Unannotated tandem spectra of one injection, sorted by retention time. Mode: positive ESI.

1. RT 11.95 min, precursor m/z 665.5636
mz,intensity
665.5668,100
663.5591,14
641.9335,13
563.3798,13
467.3041,13
385.2349,25
365.1391,18
311.2946,13
269.2433,15
267.1584,27
209.1187,17
183.1021,17
167.1082,20
117.0927,13

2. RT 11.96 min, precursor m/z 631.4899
mz,intensity
631.4847,56
629.5471,12
629.4871,25
467.3028,8
345.2020,23
320.1882,18
319.1851,100
309.2779,11
307.1880,15
270.2310,8
255.2280,14
243.0963,8
227.2004,8
157.0985,14

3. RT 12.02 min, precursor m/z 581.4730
mz,intensity
581.4725,100
409.1973,7
353.2564,22
297.2262,6
267.1586,9
265.1102,7
262.2483,10
250.2530,7
229.2067,7
211.1313,7
191.1140,8
190.0222,7
107.0829,9
105.0703,8

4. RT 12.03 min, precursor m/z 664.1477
mz,intensity
662.5002,24
661.4982,37
555.8696,22
496.8189,37
409.7655,24
389.2449,27
380.2461,48
365.1340,51
311.2902,100
267.1652,25
244.1587,32
233.1771,23
226.9584,30
117.0901,57

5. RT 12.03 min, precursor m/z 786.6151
mz,intensity
786.6208,100
784.5698,36
783.6266,17
718.6161,17
646.4616,18
445.2291,82
347.0741,18
267.2109,18
233.0842,23
227.2187,21
225.2214,17
184.0701,20
123.1134,35
121.1010,23

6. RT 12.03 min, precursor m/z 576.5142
mz,intensity
574.4415,8
365.1333,12
338.1050,21
337.1035,18
324.2797,8
261.1429,8
261.1145,12
235.1291,12
233.0784,8
228.2028,15
227.1997,100
226.9539,9
201.0836,8
99.0813,8

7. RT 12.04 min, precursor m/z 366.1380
mz,intensity
366.1398,100
325.1868,41
245.0918,43
241.1192,42
164.9175,56
161.1342,94
105.0312,46

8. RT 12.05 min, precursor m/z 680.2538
mz,intensity
366.1388,24
365.1341,100
338.1076,9
337.1038,50

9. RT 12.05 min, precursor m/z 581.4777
mz,intensity
581.4742,100
579.4816,12
399.3243,6
354.2668,7
353.2652,6
338.1116,6
337.1069,8
328.1869,6
321.2003,7
280.2577,7
264.1249,7
262.2501,36
233.0755,8
96.0885,6

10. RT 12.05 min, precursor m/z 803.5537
mz,intensity
803.5468,77
801.5765,68
796.5583,45
795.5469,53
737.5047,78
621.4130,55
554.3719,46
447.2933,70
409.2679,59
273.1838,66
233.1752,69
175.1322,100
157.1195,52
117.0904,84

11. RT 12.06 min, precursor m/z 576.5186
mz,intensity
573.4368,11
479.4358,9
366.1348,15
365.1326,12
351.3082,9
338.1144,7
337.1028,52
269.2448,8
235.1360,35
235.1009,10
233.1095,12
228.2042,27
227.1999,100
124.0836,7

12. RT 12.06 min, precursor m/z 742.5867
mz,intensity
742.5873,100
740.5712,16
739.5781,25
738.6243,17
726.5682,10
603.5097,14
595.4857,10
371.2606,11
337.1044,14
313.1999,11
282.1842,11
231.2136,11
195.1013,11
171.1051,10

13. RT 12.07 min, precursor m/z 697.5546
mz,intensity
697.5565,100
695.5456,14
694.5562,13
693.5662,11
545.4112,7
457.3707,10
441.3205,11
385.2263,10
383.1740,9
309.2789,7
233.0741,7
178.1651,8
151.1102,11
123.0817,9

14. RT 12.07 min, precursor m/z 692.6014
mz,intensity
690.5253,12
689.5206,25
667.4351,9
403.1967,7
391.2407,10
341.2093,8
297.2740,10
284.1251,8
283.2635,9
256.2368,18
255.2318,100
251.2389,8
226.9563,10
140.8650,7

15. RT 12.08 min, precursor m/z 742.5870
mz,intensity
742.5850,100
740.6313,15
740.5516,17
739.6274,12
685.5435,10
499.4146,12
487.3005,11
481.3743,10
255.2086,10
251.1766,11
251.1194,10
226.9516,11
220.1399,11
156.0975,15

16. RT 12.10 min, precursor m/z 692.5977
mz,intensity
690.5431,11
689.5370,11
689.4980,9
488.4016,5
445.8216,6
397.2979,6
309.2758,6
297.1927,9
283.2649,11
256.2384,16
255.2301,100
216.9174,7
169.0905,5
133.0841,5

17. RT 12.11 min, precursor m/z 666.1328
mz,intensity
621.4171,47
583.3975,26
563.3728,78
506.3315,34
505.3355,38
447.2886,57
438.7971,23
389.2491,39
291.2169,30
214.1413,22
186.1267,32
175.1319,100
157.1207,35
117.0891,26

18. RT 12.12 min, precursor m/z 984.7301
mz,intensity
984.7445,100
981.7097,33
911.6730,27
674.5174,27
599.4406,32
503.3261,50
483.3553,32
390.2653,28
244.1599,36
233.1779,62
175.1306,57
159.1375,28
117.0930,44
115.0814,27

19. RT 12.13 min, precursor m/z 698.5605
mz,intensity
698.5659,100
696.7847,14
696.4793,13
695.5461,38
526.3453,11
413.2634,25
397.2888,11
361.2294,11
307.1940,13
283.2692,20
195.0948,11
177.1162,11
125.1376,13
100.1130,12

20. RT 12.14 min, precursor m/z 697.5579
mz,intensity
697.5572,100
695.5521,8
628.4299,4
471.3925,4
467.8115,4
387.2450,4
345.2381,5
283.2601,5
267.1513,4
256.2085,4
255.2317,7
206.1428,4
151.1108,8
135.0792,4

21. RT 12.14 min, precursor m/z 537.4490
mz,intensity
537.4476,100
283.2872,6
283.2682,5
282.2753,4
227.1941,6
201.1580,5
189.0144,4
178.1315,6
159.1149,6
147.0159,6
139.0763,4
131.0850,5
111.0465,7
107.0890,7

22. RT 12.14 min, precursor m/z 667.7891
mz,intensity
667.7859,100
665.5687,88
621.4182,41
603.4061,19
447.2863,45
438.2859,23
409.2652,37
389.2523,30
380.2431,22
313.1949,19
233.1742,44
175.1331,24
117.0899,49
115.0758,21

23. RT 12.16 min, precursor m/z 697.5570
mz,intensity
697.5578,100
695.5300,10
628.4167,3
414.2733,4
401.2547,3
401.2204,7
355.0957,3
287.2024,3
276.1616,3
256.2349,13
255.2330,8
216.0719,3
203.1414,5
105.0832,3

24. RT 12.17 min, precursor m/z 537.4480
mz,intensity
537.4479,100
534.4793,6
343.2127,6
337.1117,5
282.2775,16
281.2953,5
267.1670,5
209.1304,6
198.1354,6
168.1214,9
143.0820,10
132.0874,8
100.1109,9

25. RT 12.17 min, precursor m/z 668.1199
mz,intensity
668.1226,100
665.5650,75
563.3709,45
505.3287,65
496.3292,33
467.8092,42
447.2934,51
438.2859,36
409.2663,40
380.2496,39
365.1346,34
331.2077,32
186.1249,41
175.1324,53

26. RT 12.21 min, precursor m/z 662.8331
mz,intensity
621.4204,60
563.3770,73
506.3327,27
505.3351,50
467.3137,26
447.2905,67
389.2516,29
311.2931,37
291.2197,50
233.1754,100
215.1462,33
175.1319,82
117.0922,66
115.0737,28

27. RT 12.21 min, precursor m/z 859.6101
mz,intensity
857.6790,14
857.6304,16
795.5353,11
794.5941,11
793.5942,17
792.5970,100
737.5110,8
563.3667,9
525.3467,11
447.2897,17
337.1074,16
233.1772,13
175.1384,10
117.0901,25

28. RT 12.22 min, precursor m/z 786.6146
mz,intensity
786.6116,100
784.5819,13
783.5972,13
782.6432,14
503.2942,12
446.2354,16
445.2307,33
398.2592,12
395.3924,11
335.1441,12
207.1373,23
184.0805,11
147.1152,17
95.0895,15

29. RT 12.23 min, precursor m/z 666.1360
mz,intensity
621.4168,70
563.3786,65
505.3339,86
467.3077,32
447.2918,100
409.2652,44
389.2477,69
291.2154,35
233.1742,88
186.1236,31
175.1334,61
157.1209,30
117.0905,67
115.0756,28

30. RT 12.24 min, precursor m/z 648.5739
mz,intensity
338.1087,15
337.1043,100
255.2295,12

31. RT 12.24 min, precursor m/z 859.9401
mz,intensity
857.6780,19
856.6537,22
814.5754,18
813.5784,17
794.5953,22
793.5906,42
792.5967,100
698.6219,21
525.3752,17
447.3060,28
247.8312,19
233.1741,29
175.1322,50
117.0899,18

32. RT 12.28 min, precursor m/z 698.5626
mz,intensity
698.5596,100
695.5420,28
695.4899,12
660.6210,9
627.4929,9
573.4946,10
415.2814,11
402.2208,8
401.2336,18
331.2353,15
305.2079,9
283.2583,19
256.2303,9
161.1311,11

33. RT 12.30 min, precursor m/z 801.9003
mz,intensity
795.5494,55
679.4611,79
621.4081,56
505.3338,40
438.2856,64
325.2231,40
244.1655,41
233.1749,100
215.1422,41
175.1339,75
159.1389,40
157.1200,83
117.0921,81
115.0744,65

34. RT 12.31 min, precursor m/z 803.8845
mz,intensity
801.5839,74
795.5419,83
738.4957,39
505.3356,50
496.8317,64
447.2892,85
438.2824,39
302.2067,52
267.1786,42
233.1763,77
186.1242,46
175.1313,100
157.1209,41
117.0904,64

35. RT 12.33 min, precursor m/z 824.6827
mz,intensity
824.6891,22
822.6304,10
803.2298,12
802.9047,9
644.5944,9
627.4815,8
529.3745,8
430.9164,7
408.2561,7
341.3436,8
337.1141,8
256.2414,12
255.2322,100
178.1413,11

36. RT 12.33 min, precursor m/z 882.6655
mz,intensity
882.6595,100
880.9500,13
880.7014,13
880.6539,26
880.5933,14
879.7227,12
879.6729,13
715.5907,14
301.2727,13
301.2484,11
284.2601,12
283.2599,41
226.9528,17
115.0769,13

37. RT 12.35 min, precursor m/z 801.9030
mz,intensity
796.5507,50
795.5447,65
737.4935,39
621.4196,42
563.3755,40
447.2892,52
438.2888,37
244.1632,54
233.1718,81
215.1544,50
175.1311,100
157.1221,81
117.0925,63
115.0763,39

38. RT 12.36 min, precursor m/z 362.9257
mz,intensity
319.1447,5
317.1009,4
284.1100,6
271.1432,7
268.3007,4
255.2159,5
164.0765,16
163.0748,30
119.0880,4
106.0355,13
105.0339,100
90.9775,12

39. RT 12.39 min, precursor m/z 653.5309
mz,intensity
653.5320,25
339.1131,4
338.1056,21
337.1032,100

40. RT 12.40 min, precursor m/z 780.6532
mz,intensity
780.6518,23
778.6381,6
777.6070,8
522.8672,5
477.3347,5
365.1430,4
283.2590,16
277.2106,5
256.2326,18
255.2299,100
241.2140,11
195.1105,6
179.1095,6
107.0859,5

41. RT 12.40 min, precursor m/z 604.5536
mz,intensity
411.3198,7
380.2290,9
365.1503,12
291.1912,7
277.1609,9
256.2320,14
255.2307,100
244.9803,9
216.9320,8
214.9866,7
211.2057,9
211.1417,10
185.1380,7
165.0912,7

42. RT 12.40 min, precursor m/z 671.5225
mz,intensity
671.5281,35
669.5762,21
669.5115,28
668.7864,19
668.4492,40
668.1178,79
667.7903,100
667.4479,16
438.7779,13
388.2419,14
387.2500,40
365.1311,17
329.2392,13
320.2341,13

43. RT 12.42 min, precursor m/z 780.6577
mz,intensity
780.6517,20
778.6375,5
778.5935,5
777.6168,5
716.5784,4
327.1982,5
283.2625,16
256.2322,22
255.2324,100
241.2168,13
227.1618,6
197.1155,7
135.1154,6
133.0862,7

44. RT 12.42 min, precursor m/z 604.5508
mz,intensity
602.4792,8
584.3864,6
506.3284,5
438.2856,6
371.1804,6
367.0492,6
365.1313,14
283.2801,5
261.1133,6
259.1205,6
256.2358,11
255.2289,100
195.1253,6
175.1333,5

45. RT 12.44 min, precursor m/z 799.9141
mz,intensity
797.5981,33
795.5511,27
737.5074,42
525.3493,25
505.3348,32
496.8314,40
291.2128,28
233.1712,68
231.1558,29
186.1239,27
175.1328,100
157.1238,50
117.0922,54
115.0769,26

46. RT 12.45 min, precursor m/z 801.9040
mz,intensity
799.6254,37
795.5323,30
737.5037,32
621.4097,31
563.3751,54
505.3429,29
467.3119,24
447.2888,28
331.2203,27
244.1621,23
233.1768,100
175.1310,54
117.0915,44
99.0811,36

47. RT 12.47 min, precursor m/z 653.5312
mz,intensity
653.5297,29
338.1064,23
337.1047,100

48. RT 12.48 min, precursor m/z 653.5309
mz,intensity
653.5302,25
338.1080,21
337.1035,100

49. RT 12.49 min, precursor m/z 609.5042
mz,intensity
609.5074,100
607.4902,3
606.5118,3
409.2556,3
344.9730,3
339.1634,2
256.2379,5
251.1580,2
218.2052,2
201.1670,3
200.9486,3
107.9646,3
105.0703,3
90.9774,3

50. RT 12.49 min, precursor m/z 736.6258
mz,intensity
736.6154,17
734.5764,12
412.3636,7
337.0986,8
283.2652,11
257.2328,8
256.2292,7
255.2307,100
241.2143,20
226.9561,7
207.1005,7
175.1422,6
163.1111,6
87.0463,9

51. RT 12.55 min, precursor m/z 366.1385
mz,intensity
366.1378,100
281.1809,95
260.1097,86
243.1009,66
235.0930,94
184.8833,59
105.0704,77
105.0291,75
101.0646,61
82.9422,95

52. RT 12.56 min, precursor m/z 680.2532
mz,intensity
663.4478,6
607.3899,11
551.3254,8
495.2632,9
366.1399,17
365.1360,100
338.1077,7
337.1043,40

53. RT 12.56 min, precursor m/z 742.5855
mz,intensity
742.5920,100
740.5778,16
739.5602,40
602.8826,11
422.3086,13
411.3657,13
397.3861,12
366.3459,13
334.1987,12
290.2155,13
279.2500,13
235.0900,13
226.9478,19
144.1137,12

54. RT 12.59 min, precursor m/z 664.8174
mz,intensity
661.4496,13
608.3973,42
607.3907,100
563.3828,22
553.3420,11
551.3309,50
505.3295,18
495.2688,21
438.2856,20
389.2527,17
381.9360,12
233.1689,12
226.9552,14
175.1308,18

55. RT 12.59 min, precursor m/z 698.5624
mz,intensity
698.5643,100
696.5975,15
696.5421,57
695.5336,43
628.4337,12
627.4886,27
560.5084,16
387.2498,17
343.2250,13
295.1917,12
283.2649,19
233.1571,15
226.9460,18
122.0675,13

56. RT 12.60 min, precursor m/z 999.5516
mz,intensity
685.4296,11
338.1054,19
337.1038,100

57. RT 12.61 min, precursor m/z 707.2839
mz,intensity
664.4566,7
663.4536,23
639.4957,5
608.3980,13
607.3888,21
552.3293,7
551.3272,21
496.2687,8
495.2655,24
366.1365,25
365.1349,100
255.2361,5

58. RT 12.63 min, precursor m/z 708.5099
mz,intensity
706.5923,6
665.4623,8
664.4556,25
663.4498,37
608.3987,21
607.3887,63
552.3328,21
551.3274,67
496.2812,14
495.2624,32
439.2030,5
366.1403,21
365.1355,100
283.2554,6

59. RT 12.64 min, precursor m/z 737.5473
mz,intensity
735.5748,9
735.5287,15
735.4768,10
733.5950,8
679.4415,8
583.3903,9
513.0087,9
411.3672,10
365.1385,9
321.2576,9
283.2651,18
276.0854,9
255.2319,100
147.1219,10

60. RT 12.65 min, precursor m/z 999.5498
mz,intensity
686.4380,5
685.4337,10
339.1097,5
338.1057,17
337.1034,100

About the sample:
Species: Homo sapiens
Acquired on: maXis
Study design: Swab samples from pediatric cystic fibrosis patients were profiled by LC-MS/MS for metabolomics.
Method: maXis LC-MS/MS
Clinical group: pediatric cystic fibrosis
Project: Pediatric CF samples
